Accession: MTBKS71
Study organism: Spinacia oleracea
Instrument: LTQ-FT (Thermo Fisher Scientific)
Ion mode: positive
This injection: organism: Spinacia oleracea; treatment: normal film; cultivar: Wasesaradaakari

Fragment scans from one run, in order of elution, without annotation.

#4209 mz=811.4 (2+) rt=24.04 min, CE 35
strong (>30%): 680.1 736.6
medium (5-30%): 666.1 666.9 681.0 722.7 727.6 737.5 787.7 788.5 793.5 1065.3 1066.4 1164.4 1165.4 1221.5 1222.4
weak (<5%): 308.2 658.0 723.4 728.5 792.7 994.3 995.4 1166.5 1223.4

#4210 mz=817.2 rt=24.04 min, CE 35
strong (>30%): 347.2
medium (5-30%): 291.2 309.1 332.1 389.3 440.3 464.0 623.3 663.3 668.2 671.7 686.8 696.0 709.2 728.4 742.3 743.5 750.7 767.0 769.0 792.6 793.5 794.8 803.4
weak (<5%): 617.8 729.9 776.4 781.3

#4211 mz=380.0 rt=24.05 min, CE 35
strong (>30%): 311.2 312.0
medium (5-30%): 310.1

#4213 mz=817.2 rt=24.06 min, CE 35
strong (>30%): 309.1 347.1
medium (5-30%): 291.0 332.1 686.9 800.1
weak (<5%): 331.1 350.4 389.3 509.0 619.0 654.7 688.0 729.9 743.2 744.0 770.6 794.6 795.6 798.9 803.7

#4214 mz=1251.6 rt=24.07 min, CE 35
strong (>30%): 1042.3

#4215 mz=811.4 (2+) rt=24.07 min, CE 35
strong (>30%): 666.0 679.8 680.5 722.6 736.2 736.8 737.5 788.1 1164.4
medium (5-30%): 308.2 666.9 681.4 728.0 789.0 793.3 794.1 994.5 995.4 1065.4 1066.4 1165.4 1166.5 1221.4 1222.5
weak (<5%): 611.7 723.7 727.3 1223.5

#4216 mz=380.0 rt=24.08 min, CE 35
strong (>30%): 311.2 312.0
medium (5-30%): 310.0

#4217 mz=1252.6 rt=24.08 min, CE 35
strong (>30%): 739.0 914.7

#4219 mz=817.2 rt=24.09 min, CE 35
strong (>30%): 309.1 347.1 686.9
medium (5-30%): 242.3 332.1 389.4 428.9 441.9 491.0 494.8 508.4 510.4 533.1 546.1 653.3 675.3 683.0 742.6 743.4 789.3 795.0 799.0
weak (<5%): 296.4 543.3 570.5 571.2 678.4 747.4

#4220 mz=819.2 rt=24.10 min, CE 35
strong (>30%): 736.6 744.7 778.3 778.9 786.7 801.4
medium (5-30%): 333.1 346.9 348.2 349.3 399.4 455.2 470.3 509.2 665.8 680.1 680.9 683.7 690.9 702.8 721.4 738.3 753.3 764.7 787.4 788.0 791.3 809.7

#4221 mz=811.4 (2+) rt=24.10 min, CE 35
strong (>30%): 680.0 736.6
medium (5-30%): 665.7 666.6 680.9 722.3 723.0 727.7 737.5 787.8 788.5 793.2 994.4 1065.4 1066.4 1164.4 1165.5 1221.5 1222.5
weak (<5%): 308.2 538.2 658.2 672.0 728.4 793.9 995.4 1166.5 1223.6

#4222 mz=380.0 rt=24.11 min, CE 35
strong (>30%): 311.1 311.9
medium (5-30%): 309.9

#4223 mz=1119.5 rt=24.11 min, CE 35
strong (>30%): 499.3 676.8 780.2 839.0

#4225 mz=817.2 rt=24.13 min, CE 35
strong (>30%): 309.2 347.0 743.4
medium (5-30%): 331.0 332.1 346.4 389.2 417.9 485.4 491.2 508.7 509.6 534.2 637.1 685.9 686.9 729.3 736.5 742.2 775.9 792.6 794.6 797.8 799.0 800.3
weak (<5%): 289.1 421.4 595.5

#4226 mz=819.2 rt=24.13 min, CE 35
strong (>30%): 308.3 680.5 736.8 745.3 778.1 787.2 801.7
medium (5-30%): 261.2 347.2 390.4 396.2 442.0 472.1 571.0 642.4 665.6 688.1 714.8 719.4 728.5 730.7 743.8 747.3 749.1 766.1 780.0 796.7 802.9

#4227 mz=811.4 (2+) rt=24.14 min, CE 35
strong (>30%): 680.0 736.6
medium (5-30%): 665.7 666.5 680.9 722.7 727.6 728.3 737.4 787.7 788.5 793.4 1065.3 1066.4 1164.4 1165.4 1166.5 1221.5 1222.5
weak (<5%): 308.1 538.1 657.6 714.6 779.8 792.8 994.3 995.4 1223.6

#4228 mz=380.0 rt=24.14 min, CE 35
strong (>30%): 311.2 312.0
medium (5-30%): 310.1

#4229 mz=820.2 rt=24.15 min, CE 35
strong (>30%): 680.2 737.5 745.4 786.6 787.6
medium (5-30%): 294.2 347.2 349.9 353.3 379.3 473.6 524.1 658.0 667.5 674.3 681.0 689.4 698.9 705.6 717.0 724.7 732.8 769.8 778.6 779.3 800.3 801.7 808.5

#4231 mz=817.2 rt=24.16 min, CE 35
strong (>30%): 347.2
medium (5-30%): 291.1 309.1 332.0 491.3 509.0 655.1 687.0 737.3 791.2 794.7 799.7
weak (<5%): 244.3 307.8 345.0 479.3 507.0 637.1 667.6 686.2 694.5 702.4 712.4 729.6 743.7 761.5 765.6 779.6

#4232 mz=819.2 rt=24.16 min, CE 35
strong (>30%): 736.5 744.6 778.1 786.8
medium (5-30%): 472.3 571.2 598.9 607.1 611.7 657.4 666.1 666.8 671.0 679.4 680.6 687.9 688.6 722.7 734.9 735.6 737.4 743.8 777.3 779.0 784.2 791.2 800.4 801.5

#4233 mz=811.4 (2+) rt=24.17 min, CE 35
strong (>30%): 666.0 679.7 680.4 722.6 736.2 737.0
medium (5-30%): 308.3 667.0 723.4 727.7 788.1 793.0 994.3 1065.4 1066.3 1164.4 1165.4 1221.5 1222.5
weak (<5%): 421.2 439.2 671.6 738.0 788.9 793.7 995.4 1166.5 1223.5

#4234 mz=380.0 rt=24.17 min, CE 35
strong (>30%): 311.0 311.9
medium (5-30%): 310.0

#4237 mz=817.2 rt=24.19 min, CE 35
strong (>30%): 347.1
medium (5-30%): 291.3 309.1 332.1 465.3 607.8 686.9 692.7 743.3 763.4 786.4 792.8 798.4
weak (<5%): 452.4 485.2 491.1 509.2 519.8 552.7 569.8 618.4 685.9 724.1 726.4 771.9 791.6 799.2 800.8

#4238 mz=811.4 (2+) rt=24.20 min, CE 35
strong (>30%): 666.1 679.7 680.5 736.3 737.0
medium (5-30%): 666.9 722.3 723.0 727.9 737.9 788.1 789.1 792.9 793.8 994.4 1065.4 1066.4 1164.5 1165.5 1166.5 1221.5 1222.5
weak (<5%): 308.2 439.3 658.1 671.5 995.5 1223.6

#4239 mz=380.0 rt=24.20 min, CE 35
strong (>30%): 311.1 311.9
medium (5-30%): 310.1

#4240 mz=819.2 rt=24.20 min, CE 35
strong (>30%): 679.9 680.6 736.6 777.8 786.5 787.5 801.1
medium (5-30%): 472.1 481.9 665.7 666.4 671.9 674.0 687.7 688.4 713.9 722.6 730.4 735.7 737.4 744.5 765.4 767.9 776.4 778.6 779.7 793.7 795.9

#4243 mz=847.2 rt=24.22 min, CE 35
strong (>30%): 339.1 347.2 772.3
medium (5-30%): 332.2 389.1 455.1 489.5 491.2 509.2 510.6 624.8 716.1 777.4 802.0 828.9 829.6
weak (<5%): 321.3 370.9 416.2 462.5 502.0 546.9 671.6 696.8 701.7 758.1 772.9 819.6

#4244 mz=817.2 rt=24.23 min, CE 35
strong (>30%): 309.0 347.2 672.8 686.8 738.5 743.3 784.8 795.0 798.1
medium (5-30%): 332.2 339.1 390.3 467.1 471.2 554.2 555.3 568.1 569.3 588.4 631.4 636.2 640.1 729.6 734.0 734.7 774.4 781.3 799.3

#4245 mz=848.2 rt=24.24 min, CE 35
strong (>30%): 339.1 347.1 823.9
medium (5-30%): 332.3 340.2 342.8 348.1 389.2 389.9 405.9 423.0 439.1 450.0 480.7 509.2 622.4 670.3 672.2 685.0 686.4 702.4 740.0 798.8 818.7 820.4 824.5 825.2 830.0

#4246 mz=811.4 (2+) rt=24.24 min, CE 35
strong (>30%): 680.0 736.5
medium (5-30%): 665.7 666.5 681.0 722.3 723.0 727.8 737.4 787.7 788.5 792.9 794.1 1065.4 1066.4 1164.4 1165.5 1221.5 1222.5
weak (<5%): 308.1 456.2 657.4 728.9 994.4 995.4 1067.5 1166.5 1223.6
